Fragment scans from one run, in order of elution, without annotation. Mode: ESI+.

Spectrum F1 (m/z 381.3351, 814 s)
strong (>30%): 381.3325
medium (5-30%): 158.9625 169.9870
weak (<5%): 107.0813 123.0806 167.9910 170.0570 173.1333 175.9545 177.1683 184.0767 187.1459 189.0045 191.1722 196.1183 199.9552 219.2075 226.9535 243.9356 259.2502 272.9622 339.1964 340.1868 365.3426 367.3539 377.4079 379.1974 379.2993

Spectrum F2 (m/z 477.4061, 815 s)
strong (>30%): 477.4027
medium (5-30%): 282.2781 475.0989
weak (<5%): 107.0463 116.0622 128.1470 169.1318 172.1177 173.1181 174.1093 196.1322 207.1040 210.0934 221.0974 236.1441 240.1859 283.2791 288.0298 308.2937 434.3469 436.9763 439.1516 439.2755 439.3010 459.3232 474.1078 475.3257 475.3698

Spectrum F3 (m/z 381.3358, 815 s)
strong (>30%): 381.3326
medium (5-30%): 172.1135
weak (<5%): 95.0832 121.1004 130.1622 149.0914 149.1279 150.1235 157.0986 158.9650 159.9652 168.9946 173.9749 176.0680 229.2035 240.1427 266.1562 266.2860 272.1408 290.2328 296.1622 306.2509 338.3495 366.3785 378.1931 379.1896 379.2466 379.2983

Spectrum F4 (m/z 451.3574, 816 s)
strong (>30%): 449.3370 451.3551
medium (5-30%): 150.1220 177.1259 179.0354 186.1345 280.0706 282.2777 310.3077 352.0754 382.1317 384.1457 393.3194 406.3251 407.3297 408.2677 411.3255 413.3461 448.3632 449.3916
weak (<5%): 195.0579 312.2635 345.3118 351.2357 412.1272 417.3087 426.1733 449.2567

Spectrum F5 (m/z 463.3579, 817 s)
strong (>30%): 463.3546
medium (5-30%): 461.3404
weak (<5%): 127.1508 149.0209 187.1458 188.0699 196.0625 199.0134 206.0999 226.9470 232.2123 257.2704 270.2398 296.1484 296.2928 297.2968 322.2416 359.2890 378.2240 420.2816 420.3274 423.3163 425.3149 443.3477 460.3266 461.0452 461.2500 461.4111

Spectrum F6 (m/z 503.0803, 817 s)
strong (>30%): 461.3383 463.3556
medium (5-30%): 150.1237 172.1158 282.2830 441.2948 459.3234 460.3277 462.3428 464.3571 465.3639 501.3372 501.3913
weak (<5%): 116.0491 144.0893 172.0821 174.1166 249.1571 269.2266 270.3216 417.2803 418.2722 458.3102 465.3026 479.3547 486.4045 500.4216 500.5092

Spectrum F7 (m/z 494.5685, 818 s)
strong (>30%): 494.5662
medium (5-30%): 454.2208 455.2216 492.4543
weak (<5%): 97.0965 173.0757 175.1503 229.0210 242.2839 257.0536 324.1325 326.0640 384.1497 402.1506 416.1754 421.3638 426.0585 449.3986 451.3531 453.3124 455.3317 456.2152 457.2077 468.9721 473.3394 477.3334 479.3509 492.3698

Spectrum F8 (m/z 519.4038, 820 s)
strong (>30%): 479.3495 519.3996
medium (5-30%): 118.0774 150.1290 179.0673 194.1931 221.9978 255.1393 268.3065 270.3122 271.1370 312.0946 315.2506 351.1572 385.8989 459.3849 461.3546 476.3312 476.3853 477.3301 478.3309 480.3592 481.3616 516.4225 516.4560 517.2791 517.3741 517.4612

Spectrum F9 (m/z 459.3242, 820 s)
strong (>30%): 237.2279 456.4476 457.3084 459.3228
medium (5-30%): 149.1327 247.1476 270.2300 271.2386 280.1471 282.2788 303.1971 311.2935 316.2040 330.1974 346.7889 394.2513 415.3045 416.2400 416.2765 417.1825 417.3177 419.3273 420.3550 441.3762 456.2206 456.3660 457.3618 457.4644

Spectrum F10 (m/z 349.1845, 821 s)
strong (>30%): 349.1833
medium (5-30%): 142.9852 158.9647
weak (<5%): 136.1091 136.9113 167.9892 205.0382 334.2912 347.2111 347.2889 347.3335

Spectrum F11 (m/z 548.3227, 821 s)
strong (>30%): 548.3175
medium (5-30%): 116.0532 129.9895 130.1617 150.1284 172.1160 196.1130 211.1039 259.0631 260.0747 261.0743 287.2025 298.3474 310.2161 312.2406 315.2383 422.0782 430.4520 441.2850 461.2413 477.3347 484.3514 515.8807 545.3599 545.4232 546.3442 546.4161 546.4924

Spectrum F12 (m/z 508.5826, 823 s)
strong (>30%): 441.2981 508.5780
medium (5-30%): 137.1396 145.0966 172.1133 240.2319 256.2631 283.2611 284.2911 442.3005 464.3513 465.3091 465.3645 467.3210 468.2303 469.3765 505.4645 506.3782 506.4687 506.5351
weak (<5%): 161.0871 268.0782 321.1590 435.3289 466.3116 505.4050 506.0261 506.2888

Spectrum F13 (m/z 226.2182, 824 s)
strong (>30%): 226.2166
medium (5-30%): 95.0869 111.1158 158.9672 165.1640 184.2033 198.1046 199.1255 224.1973
weak (<5%): 142.1534

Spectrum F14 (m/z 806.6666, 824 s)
strong (>30%): 150.1281 441.2968
medium (5-30%): 137.0790 151.1264 164.9953 171.0262 172.1210 173.0806 184.0774 210.0930 218.1113 254.0688 315.1499 359.1943 366.3660 417.0739 442.2973 443.3144 449.0451 523.3234 523.5482 525.3342 679.5431 731.5271 739.5243 803.2167 803.5409 803.8471

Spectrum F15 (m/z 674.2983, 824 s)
strong (>30%): 314.0677 674.2956
medium (5-30%): 116.0516 136.1100 150.1276 151.1296 152.0656 156.1384 172.1155 173.1199 179.1275 210.0933 250.1249 259.1021 261.1052 282.0964 283.0966 315.0670 316.0656 347.0428 435.2799 468.1010 469.1139 470.2069 670.4252 670.6146 671.4590 672.7822

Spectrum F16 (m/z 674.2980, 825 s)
strong (>30%): 150.1268 282.0968 314.0653 674.2913
medium (5-30%): 116.0533 156.1381 172.1147 184.0720 210.0917 259.1037 270.9828 284.0891 315.0692 316.0627 325.2098 359.2103 468.1109 469.1179 470.1150 631.4761 633.4864 671.4549 671.5385 671.6286 672.1785 672.4282 672.4673 672.6315

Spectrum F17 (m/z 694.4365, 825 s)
strong (>30%): 424.1378 694.4263
medium (5-30%): 133.1006 150.1273 236.9733 310.2793 341.1622 396.1549 398.1594 399.1583 404.9044 417.3041 422.8924 423.2444 424.2175 425.1449 426.1361 427.1235 459.3245 491.2703 651.4594 656.0900 691.5047 691.7831 692.4089 692.4873 692.6049 692.6802

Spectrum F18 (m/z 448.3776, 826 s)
strong (>30%): 448.3763
medium (5-30%): 107.0853 117.0588 118.0709 123.0264 149.0232 151.1150 168.0051 177.0580 195.1355 202.1702 226.9498 240.9697 243.9407 246.2315 275.1462 311.1879 382.1642 382.9720 400.2285 405.3230 407.1661 407.3319 409.2973 410.3448 446.2056 446.3725 446.4616

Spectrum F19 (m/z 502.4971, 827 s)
strong (>30%): 455.4218 461.3401 462.3434 463.3532 464.3593 502.4955
medium (5-30%): 100.0782 116.0513 136.1108 137.0163 156.1407 199.1810 217.1900 282.2915 439.3842 456.4239 457.4232 459.3242 460.3204 465.3607 499.2712 500.1330 500.3481 500.4072 500.5173
weak (<5%): 143.1187 218.2098 445.3343

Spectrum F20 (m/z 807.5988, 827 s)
strong (>30%): 150.1274 184.0721 525.3392 807.5942
medium (5-30%): 190.9274 217.1013 226.9443 265.2564 279.2419 291.2135 331.2748 339.1891 352.8936 369.2062 379.2039 441.3056 447.9103 455.3455 523.3181 524.3448 590.9143 601.8544 645.5507 772.0242 803.5634 805.5370 805.5811 805.6215

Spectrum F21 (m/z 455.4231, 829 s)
strong (>30%): 156.1385 199.1793 453.4295 455.4246
medium (5-30%): 109.0861 121.1091 130.1620 143.1162 151.0294 156.1595 156.1769 168.0008 172.1097 174.1086 189.1631 203.1817 217.1928 218.1933 282.2750 310.3110 382.2714 435.3259 436.3106 452.3469 452.4205 453.2137 453.3091 453.3662

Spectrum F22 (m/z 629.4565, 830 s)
strong (>30%): 150.1270 627.4406 629.4492
medium (5-30%): 151.1335 173.0779 204.0876 212.0217 216.9151 254.0642 256.0575 321.2526 340.1975 343.1869 345.2031 361.1422 367.3383 407.1342 461.3442 464.3885 536.3904 589.2631 595.4215 626.4326 626.4934 626.5571 626.8421 627.5271 627.5696

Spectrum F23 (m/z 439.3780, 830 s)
strong (>30%): 439.3752
weak (<5%): 121.1003 132.1070 167.9982 227.1453 231.1732 234.1572 236.0522 257.1873 261.2116 267.2122 283.1362 283.2602 301.2180 311.1530 335.2456 337.2235 363.3101 384.4302 394.3224 402.0264 419.2683 420.2554 434.7781 436.2982 436.4008 437.2245 437.3568

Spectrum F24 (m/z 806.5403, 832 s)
strong (>30%): 738.5447 739.5498 740.5510
medium (5-30%): 116.0555 150.1296 190.1279 217.0997 269.2364 323.1962 365.1333 423.3553 441.2980 444.1442 457.3733 464.1142 464.9292 465.3688 477.2917 679.4274 736.9963 738.9263 771.5153 802.8680 803.5411 803.6307 804.2092 804.2861 804.5620

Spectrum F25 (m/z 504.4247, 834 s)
strong (>30%): 461.3391 462.3412 463.3534 464.3538 465.3694
medium (5-30%): 150.1336 170.1062 256.2662 293.1794 418.2846 419.2764 421.3529 435.4130 437.3763 439.3546 460.3220 465.3102 466.3701 474.2874 479.3538 481.3628 501.2781 501.3796 502.2800 502.3511 502.4001 502.4424 502.4929

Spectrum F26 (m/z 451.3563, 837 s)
strong (>30%): 449.3436 449.3715 449.3789 451.3540
medium (5-30%): 135.0092 135.0735 159.0780 169.0724 213.2379 216.1833 228.2347 230.1519 256.2630 279.1656 316.1938 327.7708 346.8745 378.2167 403.3369 407.3236 409.3489 411.3218 413.2776 431.9284 448.3845 449.2984 449.3528 449.5380

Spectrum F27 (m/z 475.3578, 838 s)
strong (>30%): 310.3115 475.3582
medium (5-30%): 118.0523 134.9990 156.1347 172.1143 173.1228 191.1392 193.1060 200.9470 213.1622 308.2742 311.3139 388.1816 431.3300 432.3321 433.3419 434.1810 472.4898 473.0994 473.3933
weak (<5%): 165.9786 309.8836 310.7180 435.3641 444.5387 457.3522 472.1017

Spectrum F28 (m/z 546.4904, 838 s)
strong (>30%): 150.1281 544.4870 546.4915
medium (5-30%): 116.0534 135.1012 151.1306 170.1063 172.1164 179.1259 209.0101 212.0508 233.1717 249.0158 259.1316 287.2420 301.2597 334.1717 348.0019 477.3354 503.4215 508.2706 512.3392 518.4431 530.3331 543.1738 544.2540 544.4122 544.5466

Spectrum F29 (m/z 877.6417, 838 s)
strong (>30%): 877.6372
medium (5-30%): 150.1259 158.9624 211.0579 216.9256 217.1020 226.9445 261.2150 300.9247 310.2481 318.2032 324.8980 450.2637 461.3403 463.3573 469.1972 477.3698 492.4630 609.4163 616.5687 734.1627 738.5533 746.3621 810.6080 872.6552 874.6434 875.5727 876.0847

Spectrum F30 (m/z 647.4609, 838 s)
strong (>30%): 150.1270 359.2191 644.4352 644.6070 645.4452 645.4907
medium (5-30%): 151.1297 172.1200 185.1312 262.0777 271.1699 301.1974 345.2363 360.2227 361.2295 373.2400 426.3541 437.2676 473.2050 489.2750 527.4138 527.4542 585.4669 608.4268 609.4521 644.3778 644.5139 645.6144

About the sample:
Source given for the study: mixed oral bacterial isolates
Acquired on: maXis
Run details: material: biofilm extract
Study: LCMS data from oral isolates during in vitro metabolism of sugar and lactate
